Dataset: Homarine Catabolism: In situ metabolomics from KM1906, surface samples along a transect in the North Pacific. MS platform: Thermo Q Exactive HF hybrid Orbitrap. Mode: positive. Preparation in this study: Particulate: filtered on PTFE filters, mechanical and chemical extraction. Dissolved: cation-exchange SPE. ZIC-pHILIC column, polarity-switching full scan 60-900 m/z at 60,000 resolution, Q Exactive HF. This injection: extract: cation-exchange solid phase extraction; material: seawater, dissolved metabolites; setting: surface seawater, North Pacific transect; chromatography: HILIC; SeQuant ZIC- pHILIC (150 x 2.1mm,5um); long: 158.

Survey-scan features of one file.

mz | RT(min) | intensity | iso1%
108.045 | 0.07 | 7.6e4 | -
122.060 | 0.07 | 6.7e4 | -
171.102 | 0.07 | 4.1e4 | -
215.164 | 0.07 | 3.5e4 | -
400.888 | 0.12 | 6.0e4 | -
133.097 | 0.12 | 5.8e4 | -
127.087 | 0.12 | 5.3e4 | -
95.019 | 0.12 | 4.9e4 | -
474.894 | 0.12 | 4.8e4 | -
110.060 | 0.12 | 4.3e4 | -
140.143 | 0.12 | 3.0e4 | -
312.229 | 0.13 | 6.3e4 | -
141.113 | 0.15 | 6.0e4 | -
452.172 | 0.15 | 3.5e4 | -
365.104 | 0.16 | 4.8e4 | -
95.069 | 0.16 | 4.4e4 | -
367.094 | 0.18 | 6.1e4 | -
354.099 | 0.18 | 5.4e4 | -
388.212 | 0.18 | 2.7e4 | -
127.112 | 0.20 | 2.8e4 | -
428.276 | 0.20 | 2.6e4 | -
141.983 | 0.21 | 3.0e4 | -
356.279 | 0.21 | 2.2e4 | -
180.102 | 0.21 | 1.7e4 | -
358.234 | 0.23 | 2.5e4 | -
196.080 | 0.23 | 2.2e4 | -
319.055 | 0.23 | 2.1e4 | -
157.170 | 0.23 | 1.9e4 | -
130.065 | 0.24 | 5.7e4 | -
143.118 | 0.24 | 1.9e4 | -
60.058 | 0.24 | 1.6e4 | -
88.096 | 0.26 | 3.7e4 | -
382.130 | 0.26 | 2.9e4 | -
437.345 | 0.26 | 2.1e4 | -
306.181 | 0.26 | 1.7e4 | -
287.121 | 0.27 | 1.6e4 | -
71.050 | 0.29 | 2.5e4 | -
230.085 | 0.29 | 2.0e4 | -
262.144 | 0.29 | 1.8e4 | -
170.154 | 0.29 | 1.7e4 | -
371.327 | 0.30 | 1.8e4 | -
270.038 | 0.30 | 1.6e4 | -
286.212 | 0.32 | 4.0e4 | -
276.217 | 0.32 | 2.3e4 | -
416.373 | 0.32 | 2.2e4 | -
213.093 | 0.32 | 1.9e4 | -
111.117 | 0.32 | 1.8e4 | -
253.239 | 0.32 | 1.6e4 | -
88.022 | 0.32 | 1.5e4 | -
195.088 | 0.33 | 3.8e4 | -
338.056 | 0.33 | 2.8e4 | -
210.028 | 0.33 | 2.0e4 | -
208.935 | 0.33 | 2.0e4 | -
399.394 | 0.33 | 2.0e4 | -
144.102 | 0.33 | 1.7e4 | -
268.154 | 0.33 | 1.6e4 | -
197.154 | 0.33 | 1.5e4 | -
153.127 | 0.33 | 1.5e4 | -
358.201 | 0.35 | 6.9e4 | -
141.113 | 0.35 | 6.7e4 | -
288.113 | 0.35 | 4.9e4 | -
105.045 | 0.35 | 4.1e4 | -
158.093 | 0.35 | 2.2e4 | -
82.066 | 0.35 | 1.9e4 | -
399.891 | 0.35 | 1.8e4 | -
272.138 | 0.35 | 1.5e4 | -
136.076 | 0.38 | 3.5e4 | -
318.028 | 0.38 | 2.8e4 | -
255.075 | 0.38 | 2.8e4 | -
227.361 | 0.38 | 2.1e4 | -
438.379 | 0.38 | 1.8e4 | -
383.114 | 0.40 | 2.2e4 | -
172.097 | 0.40 | 2.0e4 | -
153.077 | 0.40 | 1.6e4 | -
188.948 | 0.40 | 1.5e4 | -
123.055 | 0.40 | 1.5e4 | -
87.045 | 0.41 | 1.5e4 | -
709.515 | 0.43 | 2.2e4 | -
208.181 | 0.43 | 1.6e4 | -
353.936 | 0.44 | 2.3e4 | -
382.082 | 0.44 | 2.2e4 | -
377.244 | 0.44 | 1.7e4 | -
93.041 | 0.46 | 4.9e4 | -
142.086 | 0.48 | 1.9e4 | -
193.095 | 0.48 | 1.7e4 | -
399.891 | 0.51 | 1.5e4 | -
342.108 | 0.54 | 5.2e4 | -
382.877 | 0.54 | 1.6e4 | -
399.109 | 0.55 | 1.9e4 | -
227.201 | 0.55 | 1.8e4 | -
212.033 | 0.57 | 3.1e4 | -
168.946 | 0.57 | 3.0e4 | -
184.038 | 0.57 | 2.5e4 | -
493.327 | 0.57 | 2.0e4 | -
96.056 | 0.58 | 6.2e4 | -
148.112 | 0.58 | 5.4e4 | -
144.081 | 0.58 | 3.6e4 | -
106.066 | 0.58 | 3.2e4 | -
314.148 | 0.58 | 2.8e4 | -
111.067 | 0.58 | 2.8e4 | -
164.107 | 0.58 | 2.7e4 | -
134.096 | 0.58 | 2.6e4 | -
159.022 | 0.58 | 2.6e4 | -
113.071 | 0.58 | 2.2e4 | -
142.996 | 0.58 | 2.0e4 | -
72.045 | 0.58 | 1.8e4 | -
304.285 | 0.58 | 1.5e4 | -
97.040 | 0.60 | 7.5e4 | -
107.061 | 0.60 | 5.9e4 | -
216.095 | 0.60 | 5.7e4 | -
69.045 | 0.60 | 5.1e4 | -
120.056 | 0.60 | 4.6e4 | -
91.051 | 0.60 | 4.1e4 | -
123.055 | 0.60 | 3.9e4 | -
110.072 | 0.60 | 3.6e4 | -
287.179 | 0.60 | 3.2e4 | -
84.057 | 0.60 | 3.0e4 | -
120.081 | 0.60 | 3.0e4 | -
186.185 | 0.60 | 2.7e4 | -
126.078 | 0.60 | 2.6e4 | -
243.207 | 0.60 | 2.3e4 | -
261.143 | 0.60 | 2.2e4 | -
71.050 | 0.60 | 2.1e4 | -
262.238 | 0.60 | 1.5e4 | -
220.169 | 0.60 | 1.5e4 | -
135.067 | 0.60 | 1.5e4 | -
111.056 | 0.61 | 3.9e4 | -
137.057 | 0.61 | 2.8e4 | -
158.097 | 0.61 | 2.8e4 | -
124.039 | 0.61 | 2.1e4 | -
121.051 | 0.61 | 2.0e4 | -
70.041 | 0.61 | 1.9e4 | -
371.326 | 0.61 | 1.8e4 | -
482.405 | 0.61 | 1.7e4 | -
249.185 | 0.61 | 1.6e4 | -
96.045 | 0.63 | 6.8e4 | -
117.102 | 0.63 | 2.7e4 | -
242.223 | 0.63 | 2.2e4 | -
227.355 | 0.63 | 2.1e4 | -
182.027 | 0.63 | 1.6e4 | -
183.030 | 0.65 | 2.3e4 | -
105.070 | 0.65 | 2.1e4 | -
325.080 | 0.65 | 1.9e4 | -
437.346 | 0.65 | 1.6e4 | -
222.950 | 0.65 | 1.5e4 | -
339.088 | 0.66 | 3.2e4 | -
138.066 | 0.66 | 2.7e4 | -
143.118 | 0.66 | 1.7e4 | -
211.097 | 0.66 | 1.6e4 | -
88.022 | 0.66 | 1.5e4 | -
384.359 | 0.68 | 3.8e4 | -
93.045 | 0.68 | 2.9e4 | -
199.054 | 0.68 | 2.9e4 | -
160.023 | 0.68 | 2.7e4 | -
198.128 | 0.68 | 2.3e4 | -
104.037 | 0.68 | 1.7e4 | -
227.212 | 0.68 | 1.6e4 | -
234.918 | 0.69 | 2.0e4 | -
213.064 | 0.69 | 1.9e4 | -
152.128 | 0.69 | 1.5e4 | -
112.051 | 0.71 | 2.7e4 | -
108.045 | 0.71 | 2.0e4 | -
355.368 | 0.71 | 1.9e4 | -
139.075 | 0.71 | 1.8e4 | -
121.101 | 0.71 | 1.6e4 | -
170.118 | 0.71 | 1.6e4 | -
180.982 | 0.71 | 1.5e4 | -
497.970 | 0.72 | 2.3e4 | -
113.060 | 0.72 | 2.2e4 | -
183.102 | 0.72 | 1.9e4 | -
189.148 | 0.72 | 1.6e4 | -
126.066 | 0.74 | 2.1e4 | -
263.041 | 0.74 | 1.7e4 | -
708.512 | 0.77 | 4.9e4 | -
313.176 | 0.77 | 2.6e4 | -
126.078 | 0.77 | 1.9e4 | -
141.113 | 0.78 | 6.9e4 | -
218.211 | 0.78 | 1.9e4 | -
117.066 | 0.78 | 1.9e4 | -
111.044 | 0.78 | 1.6e4 | -
202.144 | 0.80 | 1.9e4 | -
227.350 | 0.80 | 1.9e4 | -
275.277 | 0.81 | 1.5e4 | -
251.985 | 0.81 | 1.5e4 | -
227.201 | 0.83 | 1.9e4 | -
156.102 | 0.83 | 1.6e4 | -
200.128 | 0.83 | 1.5e4 | -
225.134 | 0.85 | 2.2e4 | -
316.285 | 0.86 | 1.7e4 | -
106.053 | 0.88 | 3.0e4 | -
180.102 | 0.88 | 1.9e4 | -
113.046 | 0.88 | 1.5e4 | -
208.170 | 0.89 | 1.9e4 | -
384.146 | 0.91 | 2.5e4 | -
367.332 | 0.91 | 1.8e4 | -
182.118 | 0.91 | 1.6e4 | -
194.997 | 0.91 | 1.6e4 | -
246.243 | 0.91 | 1.5e4 | -
139.050 | 0.91 | 1.5e4 | -
227.201 | 0.94 | 1.9e4 | -
